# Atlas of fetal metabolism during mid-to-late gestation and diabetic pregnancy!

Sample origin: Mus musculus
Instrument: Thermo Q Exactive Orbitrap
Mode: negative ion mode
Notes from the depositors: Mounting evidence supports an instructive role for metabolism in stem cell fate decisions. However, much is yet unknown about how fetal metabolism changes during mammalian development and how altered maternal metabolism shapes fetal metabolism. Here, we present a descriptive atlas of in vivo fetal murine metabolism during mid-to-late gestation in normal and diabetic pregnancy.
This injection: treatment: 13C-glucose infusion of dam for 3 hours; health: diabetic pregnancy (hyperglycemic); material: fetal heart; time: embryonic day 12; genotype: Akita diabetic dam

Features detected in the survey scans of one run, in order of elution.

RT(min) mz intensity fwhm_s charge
13.94 138.931 1.5e4 29 -
13.94 388.819 1.3e4 25 -
14.00 260.873 1.9e5 28 -
14.00 118.941 6.7e4 28 -
14.00 282.855 6.3e4 28 -
14.00 146.920 2.2e4 18 -
14.00 300.853 2.0e4 25 -
14.00 280.860 1.7e4 21 -
14.00 182.927 1.6e4 60 -
14.00 298.829 1.2e4 14 -
14.00 240.896 1.1e4 18 -
14.06 183.028 6.3e4 21 -
14.06 148.961 3.8e4 145 -
14.06 185.027 2.1e4 227 -
14.06 380.832 1.9e4 32 -
14.06 252.999 1.7e4 18 -
14.06 294.849 1.5e4 39 -
14.06 278.871 1.4e4 21 -
14.06 240.022 1.4e4 159 -
14.06 251.165 1.2e4 131 -
14.06 208.934 1.1e4 82 -
14.12 182.938 6.6e4 39 -
14.12 358.838 3.6e4 36 -
14.12 178.914 2.8e4 21 -
14.12 266.010 1.3e4 141 -
14.18 340.839 1.6e5 25 -
14.18 158.924 1.4e5 29 -
14.18 182.955 8.2e4 46 -
14.18 362.822 4.9e4 25 -
14.18 297.153 3.0e4 326 -
14.18 186.903 2.2e4 25 -
14.18 182.999 2.2e4 46 -
14.18 380.819 1.9e4 32 -
14.18 384.803 1.7e4 21 -
14.18 356.804 1.7e4 25 -
14.18 320.862 1.4e4 18 -
14.18 180.988 1.4e4 25 -
14.18 438.816 1.3e4 25 -
14.18 551.927 1.3e4 21 -
14.18 378.786 1.1e4 18 -
14.24 406.902 6.3e4 99 1
14.24 266.038 1.4e4 138 -
14.24 94.969 1.3e4 28 -
14.30 284.048 1.7e4 135 -
14.30 360.826 1.6e4 29 -
14.36 172.916 3.4e4 162 -
14.36 238.948 1.3e4 145 -
14.36 152.983 1.3e4 106 -
14.36 328.887 1.3e4 99 -
14.36 436.826 1.1e4 81 -
14.42 206.046 1.0e5 186 -
14.42 194.939 2.4e4 166 -
14.42 141.965 1.8e4 165 -
14.42 156.939 1.7e4 155 -
14.42 174.940 1.6e4 138 -
14.42 372.876 1.5e4 113 -
14.42 183.003 1.3e4 14 -
14.47 105.935 3.3e4 14 -
14.47 188.954 3.3e4 149 -
14.47 123.945 2.6e4 21 -
14.47 242.978 2.4e4 17 -
14.47 150.937 2.0e4 162 -
14.47 172.976 1.6e4 141 -
14.54 190.918 3.1e4 141 -
14.54 182.945 2.5e4 53 -
14.54 307.995 1.2e4 141 -
14.60 90.970 2.8e5 80 -
14.60 172.969 1.6e5 141 -
14.60 328.925 1.4e5 117 1
14.60 235.953 4.1e4 95 -
14.60 305.994 2.4e4 152 -
14.60 392.863 2.2e4 74 -
14.60 430.872 1.4e4 114 -
14.60 236.921 1.2e4 145 -
14.65 268.071 2.8e4 168 -
14.65 214.933 2.1e4 148 -
14.65 252.944 1.6e4 124 -
14.71 250.947 1.9e5 134 -
14.71 398.824 8.2e4 28 -
14.71 314.886 7.8e4 120 -
14.71 134.960 5.5e4 292 -
14.71 256.890 3.6e4 145 -
14.71 414.845 2.2e4 91 -
14.71 234.932 2.0e4 116 -
14.71 168.948 1.8e4 148 -
14.71 420.806 1.8e4 24 -
14.71 209.892 1.7e4 18 -
14.71 290.017 1.5e4 162 -
14.71 410.835 1.3e4 71 -
14.71 164.938 1.2e4 128 -
14.77 140.964 1.4e5 183 -
14.77 250.036 8.3e4 286 1
14.77 182.955 8.1e4 60 -
14.77 184.952 2.6e4 60 -
14.77 113.060 1.5e4 326 -
14.77 76.990 1.2e4 282 -
14.77 209.090 1.1e4 162 -
14.83 154.959 4.7e4 138 -
14.83 184.987 3.3e4 28 -
14.83 114.950 2.5e4 289 -
14.83 142.962 2.3e4 172 -
14.83 251.947 2.2e4 117 -
14.83 154.971 1.4e4 81 -
14.83 316.882 1.1e4 91 -
14.89 231.915 2.0e4 80 -
14.89 215.047 1.8e4 176 -
14.89 212.950 1.3e4 117 -
14.89 411.958 1.2e4 73 -
14.89 198.908 1.2e4 21 -
14.94 258.891 2.6e4 159 -
14.94 165.942 2.4e4 169 -
14.94 371.965 1.6e4 81 -
14.94 270.893 1.4e4 85 -
14.94 315.885 1.3e4 88 -
15.00 254.919 1.3e5 116 -
15.00 354.878 4.9e4 87 -
15.00 183.030 3.7e4 28 -
15.00 336.868 3.2e4 91 -
15.00 158.975 3.1e4 179 -
15.00 189.958 2.0e4 127 -
15.00 182.950 1.6e4 24 -
15.00 316.044 1.4e4 152 -
15.00 320.865 1.3e4 24 -
15.00 192.975 1.2e4 95 -
15.06 180.957 1.3e5 152 -
15.06 346.877 1.8e4 77 -
15.06 296.882 1.5e4 105 -
15.06 156.954 1.3e4 138 -
15.06 198.949 1.2e4 109 -
15.12 376.861 4.0e4 83 -
15.12 280.905 3.7e4 173 -
15.12 344.853 3.2e4 45 -
15.12 156.951 2.4e4 130 -
15.12 184.935 2.3e4 17 -
15.12 276.901 2.3e4 66 -
15.12 240.889 1.9e4 52 -
15.12 171.077 1.6e4 264 -
15.12 346.845 1.5e4 45 -
15.12 450.816 1.4e4 52 -
15.18 222.914 2.3e5 137 -
15.18 300.904 2.1e4 62 -
15.18 224.947 2.0e4 98 -
15.18 304.860 1.8e4 77 -
15.18 220.887 1.6e4 70 -
15.18 322.862 1.4e4 138 -
15.18 299.888 1.4e4 24 -
15.23 246.930 1.4e5 62 1
15.23 235.904 1.8e4 59 -
15.23 320.890 1.8e4 38 -
15.23 280.882 1.7e4 56 -
15.23 260.880 1.5e4 42 -
15.23 322.871 1.3e4 102 -
15.29 280.873 2.0e4 98 -
15.29 181.958 1.7e4 77 -
15.29 442.831 1.6e4 45 -
15.29 229.950 1.3e4 52 -
15.29 393.956 1.2e4 45 -
15.29 412.848 1.1e4 31 -
15.35 194.952 9.6e4 109 -
15.35 290.029 5.6e4 144 -
15.35 294.911 3.9e4 62 -
15.35 272.019 3.1e4 152 -
15.35 146.965 3.0e4 38 -
15.35 410.824 2.7e4 34 -
15.35 260.923 2.2e4 45 -
15.35 271.908 1.9e4 52 -
15.35 255.900 1.7e4 41 -
15.35 103.014 1.5e4 353 -
15.41 234.944 4.1e4 45 -
15.41 206.937 2.5e4 141 -
15.41 246.904 2.0e4 31 -
15.41 206.911 2.0e4 38 -
15.41 227.915 1.9e4 49 -
15.41 326.851 1.8e4 31 -
15.41 343.870 1.6e4 24 -
15.41 290.888 1.4e4 24 -
15.41 269.212 1.3e4 336 -
15.41 542.791 1.2e4 21 -
15.41 346.854 1.1e4 28 -
15.41 118.956 1.1e4 56 -
15.46 224.915 8.3e4 62 -
15.46 342.873 2.9e4 38 -
15.46 316.893 2.2e4 45 -
15.46 460.842 2.0e4 45 -
15.46 295.922 1.4e4 38 -
15.46 337.879 1.2e4 38 -
15.46 386.847 1.2e4 28 -
15.46 432.815 1.2e4 28 -
15.52 328.879 1.4e5 45 -
15.52 262.908 8.5e4 59 -
15.52 312.011 8.0e4 55 -
15.52 306.897 6.6e4 62 -
15.52 312.902 6.3e4 45 -
15.52 288.886 6.2e4 48 -
15.52 300.916 3.6e4 34 -
15.52 247.912 3.1e4 38 -
15.52 448.836 2.9e4 27 -
15.52 429.837 2.6e4 17 -
15.52 286.922 2.6e4 45 -
15.52 368.869 2.6e4 21 -
